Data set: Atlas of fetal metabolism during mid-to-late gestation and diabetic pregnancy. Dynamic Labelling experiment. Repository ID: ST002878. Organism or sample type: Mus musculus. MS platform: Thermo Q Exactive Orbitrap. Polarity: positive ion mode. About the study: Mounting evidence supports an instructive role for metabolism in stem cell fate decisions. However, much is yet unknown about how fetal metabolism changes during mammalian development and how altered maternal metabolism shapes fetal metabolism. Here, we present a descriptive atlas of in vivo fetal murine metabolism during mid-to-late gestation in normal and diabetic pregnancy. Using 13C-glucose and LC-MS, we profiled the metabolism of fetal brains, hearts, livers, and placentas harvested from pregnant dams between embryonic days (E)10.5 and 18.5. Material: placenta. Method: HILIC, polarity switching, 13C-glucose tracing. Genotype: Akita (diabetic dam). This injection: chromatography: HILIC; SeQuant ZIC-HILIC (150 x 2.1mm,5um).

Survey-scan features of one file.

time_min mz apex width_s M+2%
5.37 111.055 1.5e4 42 -
5.37 576.698 1.5e4 23 -
5.37 274.138 1.3e4 16 -
5.37 94.933 1.2e4 23 -
5.37 220.117 1.1e4 26 -
5.37 245.978 1.1e4 22 -
5.37 492.689 1.1e4 19 -
5.37 199.169 1.0e4 49 -
5.37 153.040 1.0e4 13 -
5.37 258.133 9.8e3 39 -
5.37 438.722 9.8e3 23 -
5.37 128.107 9.8e3 52 -
5.37 552.653 9.8e3 23 -
5.37 560.724 9.6e3 23 -
5.37 164.897 8.9e3 26 -
5.37 260.857 8.9e3 29 -
5.37 117.102 8.6e3 29 -
5.37 158.081 8.2e3 29 -
5.37 391.282 7.8e3 45 -
5.37 283.032 7.8e3 13 -
5.37 107.086 7.7e3 45 -
5.37 108.081 7.6e3 32 -
5.37 299.946 7.3e3 23 -
5.37 400.766 7.2e3 23 -
5.37 121.966 7.0e3 19 -
5.37 391.161 6.9e3 29 -
5.37 614.653 6.8e3 19 -
5.37 598.680 6.8e3 23 -
5.37 616.651 6.5e3 19 -
5.37 180.877 6.4e3 22 -
5.37 140.107 6.1e3 29 -
5.37 476.716 5.9e3 20 -
5.37 127.086 5.6e3 29 -
5.37 159.112 5.5e3 29 -
5.37 554.652 5.2e3 23 -
5.37 135.080 5.0e3 19 -
5.43 146.117 7.7e4 16 -
5.43 316.784 7.4e4 41 -
5.43 370.752 6.3e4 32 -
5.43 354.778 5.7e4 32 -
5.43 234.839 4.8e4 29 -
5.43 300.810 4.5e4 35 -
5.43 90.092 4.5e4 58 -
5.43 276.831 4.0e4 32 -
5.43 112.896 3.8e4 10 -
5.43 176.883 3.0e4 23 -
5.43 372.751 2.9e4 26 -
5.43 452.698 2.5e4 26 -
5.43 112.109 2.2e4 35 -
5.43 218.865 2.2e4 32 -
5.43 514.698 1.8e4 29 -
5.43 194.117 1.7e4 42 -
5.43 260.196 1.7e4 23 -
5.43 202.070 1.4e4 16 -
5.43 416.740 1.4e4 26 -
5.43 250.934 1.4e4 16 -
5.43 271.164 1.3e4 22 -
5.43 168.065 1.3e4 36 -
5.43 318.782 1.3e4 26 -
5.43 278.829 1.2e4 22 -
5.43 476.742 1.1e4 19 -
5.43 332.161 1.0e4 49 -
5.43 144.138 9.8e3 29 -
5.43 186.148 9.6e3 42 -
5.43 378.784 9.0e3 22 -
5.43 516.696 8.9e3 23 -
5.43 422.175 7.6e3 45 -
5.43 177.054 7.6e3 32 -
5.43 256.262 7.3e3 42 -
5.43 187.107 7.1e3 20 -
5.43 127.075 6.4e3 26 -
5.43 111.044 6.0e3 32 -
5.43 226.179 5.6e3 26 -
5.43 218.110 5.0e3 22 -
5.43 366.209 4.6e3 19 -
5.48 119.049 8.8e4 10 -
5.48 121.032 7.1e4 19 -
5.48 180.871 7.0e4 39 -
5.48 196.096 6.9e4 19 -
5.48 84.081 6.7e4 19 -
5.48 290.159 4.2e4 29 -
5.48 288.202 3.3e4 26 -
5.48 190.049 1.7e4 52 -
5.48 198.123 1.5e4 23 -
5.48 94.933 1.4e4 20 -
5.48 244.111 1.0e4 13 -
5.48 149.117 9.9e3 49 -
5.48 172.152 9.5e3 49 -
5.48 153.091 8.3e3 49 -
5.48 167.106 6.6e3 42 -
5.48 283.174 5.4e3 32 -
5.53 295.948 5.8e4 13 -
5.53 306.773 3.1e4 16 -
5.53 388.718 2.3e4 13 -
5.53 279.974 2.3e4 13 -
5.53 308.771 2.3e4 13 -
5.53 273.047 1.6e4 19 -
5.53 232.040 1.5e4 36 -
5.53 200.121 1.4e4 19 -
5.53 134.117 1.3e4 29 -
